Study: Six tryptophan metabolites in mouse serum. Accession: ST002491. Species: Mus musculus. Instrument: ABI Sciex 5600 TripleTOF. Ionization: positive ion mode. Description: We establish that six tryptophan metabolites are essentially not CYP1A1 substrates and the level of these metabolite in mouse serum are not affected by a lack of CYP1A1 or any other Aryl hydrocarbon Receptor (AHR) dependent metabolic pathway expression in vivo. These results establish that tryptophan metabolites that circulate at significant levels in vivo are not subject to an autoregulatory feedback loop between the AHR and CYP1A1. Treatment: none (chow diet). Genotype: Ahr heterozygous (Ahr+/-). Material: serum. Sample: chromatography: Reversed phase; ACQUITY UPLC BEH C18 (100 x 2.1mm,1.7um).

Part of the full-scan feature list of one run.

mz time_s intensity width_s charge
267.2664 914 6.3e2 18 -
410.2570 914 6.0e2 34 -
869.5334 914 5.8e2 39 -
865.5719 914 5.5e2 28 -
397.1824 914 5.1e2 67 -
796.5224 914 4.6e2 18 -
962.5564 914 4.6e2 21 -
506.2875 914 4.2e2 13 -
778.0573 914 4.0e2 23 -
199.1677 914 3.6e2 26 -
509.2775 917 2.1e3 31 1
863.4090 917 1.4e3 52 -
341.1794 917 1.1e3 23 -
864.4605 917 1.0e3 28 -
741.5599 917 9.7e2 13 -
818.5914 917 9.2e2 18 -
761.5839 917 7.7e2 18 -
568.3415 917 7.2e2 21 -
884.5257 917 7.0e2 18 -
531.2627 917 6.6e2 16 -
484.3043 917 6.4e2 31 -
494.2986 917 5.7e2 41 -
837.6171 917 5.7e2 18 -
762.5413 917 5.4e2 28 -
788.5237 917 5.3e2 16 -
827.6269 917 5.2e2 23 -
213.1099 917 4.7e2 44 -
400.3348 917 2.6e2 21 -
792.5624 920 1.3e3 16 -
771.6093 920 1.1e3 49 -
816.5821 920 7.1e2 28 -
874.5723 920 6.3e2 16 -
792.6347 920 5.6e2 13 -
765.5180 920 5.5e2 34 -
798.6388 920 5.2e2 26 -
639.4927 920 5.1e2 18 -
850.5781 920 5.0e2 36 -
862.5416 920 4.5e2 23 -
701.5552 920 4.3e2 26 -
375.2505 922 2.4e3 10 -
